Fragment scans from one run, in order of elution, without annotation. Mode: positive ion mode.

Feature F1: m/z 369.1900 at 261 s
369.1947 <100> / 269.1060 <55> / 229.0754 <45> / 351.1840 <42> / 333.1739 <30> / 247.0857 <21> / 287.1158 <18> / 251.0963 <12> / 213.0800 <6> / 241.1116 <5> / 270.1096 <4> / 333.2113 <4> / 273.1021 <4> / 243.0897 <4>

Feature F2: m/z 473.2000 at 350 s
473.1988 <100> / 337.2057 <34> / 172.9525 <28> / 228.9787 <26> / 455.1872 <21> / 319.1948 <21> / 210.9681 <16> / 190.9630 <12> / 154.9418 <6> / 399.1592 <4> / 454.9662 <3> / 403.3108 <3> / 111.9582 <3> / 54.0091 <3>

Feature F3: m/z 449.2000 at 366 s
449.1976 <100> / 172.9525 <85> / 228.9785 <53> / 210.9683 <38> / 190.9631 <33> / 154.9420 <30> / 393.1702 <10> / 431.1876 <9> / 246.9894 <9> / 136.9309 <3> / 212.9832 <3> / 192.9577 <3> / 313.2048 <2> / 216.9798 <2>

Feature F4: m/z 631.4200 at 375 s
335.1895 <100> / 317.1789 <30> / 353.2014 <17> / 336.1923 <6> / 104.1071 <5> / 295.1799 <2> / 461.9101 <2> / 166.9008 <1> / 56.0005 <1>

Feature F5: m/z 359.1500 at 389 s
341.1796 <100> / 189.0052 <30> / 359.1513 <29> / 185.0112 <24> / 203.0221 <24> / 174.9903 <21> / 177.0214 <16> / 317.2083 <15> / 56.9654 <10> / 318.2131 <9> / 131.0006 <8> / 155.0004 <8> / 169.0161 <7> / 167.0004 <6>

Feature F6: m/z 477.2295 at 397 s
477.2298 <100> / 172.9528 <96> / 228.9792 <52> / 210.9689 <41> / 190.9625 <32> / 337.2738 <29> / 154.9420 <25> / 246.9893 <20> / 459.2209 <10> / 421.2057 <9> / 341.2387 <6> / 81.0699 <6> / 193.9879 <5> / 274.1829 <5>

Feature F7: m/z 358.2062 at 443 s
317.1789 <100> / 335.1898 <36> / 318.1834 <14> / 317.2137 <5> / 117.9596 <4> / 336.1923 <3> / 120.0662 <3> / 273.0739 <2> / 56.9653 <2> / 125.9608 <2> / 151.0482 <2> / 85.8843 <2> / 59.0543 <2> / 60.0774 <2>

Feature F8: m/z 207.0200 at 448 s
115.9643 <100> / 133.9748 <46> / 184.0018 <15> / 116.9723 <7> / 165.9912 <7> / 142.9748 <4> / 156.9910 <4> / 134.9724 <1> / 84.9598 <1> / 165.1138 <1> / 124.0872 <1>

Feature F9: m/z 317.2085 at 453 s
317.2097 <100> / 95.0856 <14> / 201.1272 <11> / 285.2232 <10> / 243.2114 <9> / 185.0308 <8> / 117.9593 <8> / 196.0542 <8> / 81.0699 <7> / 67.0546 <7>

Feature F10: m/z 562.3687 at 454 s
308.1433 <100> / 256.0750 <33> / 55.9350 <33> / 269.0843 <30> / 252.0813 <28> / 306.1288 <27> / 251.0728 <27> / 151.9769 <25> / 238.0660 <22> / 90.9479 <22> / 72.9374 <17> / 255.0682 <17> / 309.1480 <10> / 283.0988 <10>

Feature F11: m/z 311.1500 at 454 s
189.0057 <100> / 174.9904 <54> / 203.0214 <43> / 185.0107 <39> / 131.0003 <24> / 199.0258 <22> / 170.9954 <18> / 195.0686 <18> / 157.0160 <15> / 143.0006 <15> / 181.0524 <11> / 167.0370 <9> / 209.0842 <9> / 169.0160 <8>

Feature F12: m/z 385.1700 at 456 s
189.0059 <100> / 385.1680 <92> / 174.9904 <39> / 140.9847 <27> / 203.0211 <25> / 155.0004 <24> / 215.0211 <21> / 185.0107 <21> / 143.0002 <21> / 170.9955 <21> / 211.0267 <20> / 169.0163 <20> / 223.0268 <18> / 209.0107 <16>

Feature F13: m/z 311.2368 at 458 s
311.2347 <100> / 293.2258 <48> / 71.0859 <46> / 99.0808 <31> / 95.0856 <30> / 147.1169 <29> / 279.2318 <29> / 189.0065 <26> / 174.9900 <16> / 267.2102 <15> / 185.0111 <14> / 131.0857 <13> / 109.1011 <12> / 81.0700 <8>

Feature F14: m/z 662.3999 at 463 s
359.1661 <100> / 358.1604 <27> / 165.9710 <23> / 55.9350 <14> / 360.1677 <11> / 183.9822 <8> / 90.9479 <8> / 175.7936 <8> / 72.9374 <8> / 239.0371 <7> / 595.6769 <7> / 542.7245 <6> / 168.9962 <6> / 71.0676 <5>

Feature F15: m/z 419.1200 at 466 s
419.1205 <100> / 333.1745 <26> / 194.9269 <22> / 56.9653 <17> / 176.9167 <9> / 335.1913 <9> / 193.9195 <8> / 298.9518 <8> / 284.9738 <8> / 350.2171 <8> / 341.0019 <6> / 274.9523 <6> / 192.9116 <6> / 158.9064 <5>

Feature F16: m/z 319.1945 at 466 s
319.1941 <100> / 56.9653 <18> / 146.9964 <2> / 247.0478 <2> / 130.9056 <1> / 65.0644 <1>

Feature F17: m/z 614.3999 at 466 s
334.1591 <100> / 332.1432 <15> / 277.0884 <15> / 335.1631 <15> / 275.0733 <14> / 55.9349 <13> / 278.0960 <12> / 295.1000 <10> / 151.9769 <9> / 90.9478 <8> / 72.9375 <7> / 165.9715 <7> / 255.0681 <6> / 330.1279 <5>

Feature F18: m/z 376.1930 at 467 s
335.1671 <100> / 333.1512 <21> / 334.1635 <14> / 336.1712 <9> / 331.1367 <6> / 353.1777 <4> / 90.9479 <4> / 351.1636 <3> / 275.0716 <3> / 255.0689 <2> / 237.0567 <2> / 72.9376 <2> / 376.1939 <2> / 332.1419 <2>

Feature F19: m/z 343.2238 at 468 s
343.2279 <100> / 194.9991 <87> / 184.0746 <55> / 56.9654 <28> / 180.9830 <21> / 334.3491 <18> / 57.0705 <16> / 143.1146 <15> / 183.0322 <15> / 243.1041 <15> / 151.0431 <14> / 63.8886 <12>

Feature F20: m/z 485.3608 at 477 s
485.3605 <100> / 148.9977 <19> / 302.2587 <4> / 433.5025 <3> / 156.9804 <3> / 226.1958 <3>

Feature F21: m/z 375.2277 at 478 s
335.1671 <100> / 334.1593 <53> / 375.2260 <39> / 333.1525 <28> / 91.9284 <10> / 332.1406 <7> / 55.9349 <5> / 344.8770 <5> / 321.1462 <5> / 85.0897 <5> / 251.1385 <5>

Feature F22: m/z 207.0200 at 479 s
115.9643 <100> / 133.9748 <46> / 184.0017 <14> / 116.9723 <8> / 165.9915 <6> / 156.9911 <4> / 189.1643 <2> / 165.1136 <1> / 113.9633 <1> / 102.9559 <1>

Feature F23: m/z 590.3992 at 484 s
334.1588 <100> / 332.1435 <21> / 278.0958 <20> / 335.1641 <13> / 277.0881 <12> / 90.9478 <10> / 275.0731 <8> / 353.2453 <7> / 251.0726 <7> / 73.9451 <6> / 199.8311 <5> / 59.0497 <4>

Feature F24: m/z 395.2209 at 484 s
189.0059 <100> / 331.1780 <81> / 174.9902 <75> / 173.0111 <59> / 349.1884 <55> / 177.0058 <54> / 116.9722 <44> / 158.9956 <42> / 203.0211 <32> / 145.0161 <30> / 116.9845 <27> / 313.1681 <27> / 191.0219 <26> / 185.0109 <23>

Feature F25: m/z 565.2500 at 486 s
497.2631 <100> / 465.2363 <44> / 156.9640 <32> / 62.9821 <12> / 498.2624 <11> / 61.0866 <6> / 58.0507 <5>

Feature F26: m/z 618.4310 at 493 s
336.1746 <100> / 264.2693 <48> / 55.9349 <43> / 256.0755 <33> / 151.9772 <32> / 252.0816 <29> / 90.9479 <29> / 238.0655 <28> / 269.0846 <27> / 334.1594 <27> / 251.0732 <16> / 255.0695 <16> / 270.0920 <16> / 183.9822 <13>

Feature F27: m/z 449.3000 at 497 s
183.0420 <100> / 155.0107 <87> / 98.9845 <43> / 78.0828 <5> / 447.3540 <5> / 225.0453 <4> / 103.9572 <4>

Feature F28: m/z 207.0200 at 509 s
115.9642 <100> / 133.9748 <42> / 184.0019 <14> / 165.9909 <7> / 116.9720 <5> / 156.9909 <4> / 113.9639 <3> / 165.1137 <3> / 114.9663 <1>

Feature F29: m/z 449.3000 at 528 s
183.0422 <100> / 155.0107 <89> / 98.9844 <57> / 159.1379 <5> / 382.9636 <5> / 125.0676 <4>

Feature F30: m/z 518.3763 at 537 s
361.1931 <100> / 417.2569 <59> / 305.1315 <34> / 473.3171 <33> / 249.0684 <6> / 418.2598 <6> / 412.8185 <5> / 146.9812 <5> / 104.1069 <5> / 347.1192 <5> / 57.0704 <5> / 415.2402 <4> / 52.9237 <4>

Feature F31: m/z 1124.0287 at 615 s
586.5192 <100> / 560.5031 <66> / 587.5220 <10> / 492.9503 <5> / 372.1551 <5> / 427.8989 <5> / 652.2744 <5> / 174.8345 <4> / 494.5659 <4> / 116.8767 <4> / 126.0521 <4> / 75.0685 <4> / 51.0705 <4> / 50.9446 <3>

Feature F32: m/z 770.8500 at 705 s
226.9522 <100> / 158.9644 <57> / 90.9768 <45> / 362.9259 <9> / 673.1788 <7> / 725.8871 <7> / 366.0122 <6> / 131.9935 <6> / 133.8727 <6> / 52.9111 <5>

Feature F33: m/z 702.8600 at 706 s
226.9519 <100> / 158.9644 <56> / 90.9768 <49> / 362.9273 <14> / 294.9396 <5> / 430.9142 <3> / 227.9548 <1>

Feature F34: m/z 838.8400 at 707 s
226.9519 <100> / 158.9644 <50> / 90.9768 <41> / 362.9270 <20> / 430.9144 <11> / 294.9387 <4> / 227.9555 <2> / 498.9014 <1>

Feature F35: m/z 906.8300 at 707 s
226.9519 <100> / 158.9643 <47> / 90.9768 <39> / 362.9266 <18> / 430.9142 <13> / 294.9388 <3> / 498.9025 <2> / 227.9549 <1>

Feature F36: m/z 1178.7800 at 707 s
226.9519 <100> / 158.9643 <35> / 90.9767 <30> / 362.9269 <17> / 430.9144 <13> / 294.9394 <3> / 498.9007 <3> / 566.8932 <1>

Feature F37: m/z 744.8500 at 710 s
200.9524 <100> / 64.9778 <57> / 336.9265 <23> / 90.9771 <6> / 662.7963 <6> / 602.9598 <5> / 91.9255 <5> / 315.7511 <5> / 342.4191 <5> / 464.4095 <5> / 71.0652 <4> / 98.0939 <4> / 70.8860 <4>

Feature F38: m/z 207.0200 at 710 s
115.9642 <100> / 133.9748 <47> / 184.0017 <13> / 116.9723 <7> / 165.9911 <6> / 156.9909 <5> / 165.1140 <2> / 142.9751 <2> / 134.9721 <2> / 124.0871 <2> / 102.9566 <1> / 138.9799 <1> / 148.0871 <1> / 74.9380 <1>

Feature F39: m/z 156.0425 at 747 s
113.9639 <100> / 156.0425 <74> / 131.9745 <73> / 72.9375 <70> / 90.9479 <44> / 132.9590 <19> / 74.0968 <15> / 53.9397 <14> / 144.9663 <14> / 126.9559 <13> / 130.0630 <13> / 108.9585 <11> / 114.9488 <9> / 115.9644 <8>

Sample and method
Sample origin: Mus musculus
Mass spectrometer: Q Exactive
Extract: methanol-water (1:1)
Method: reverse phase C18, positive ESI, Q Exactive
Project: ABX 3D Mouse Plates 1-16
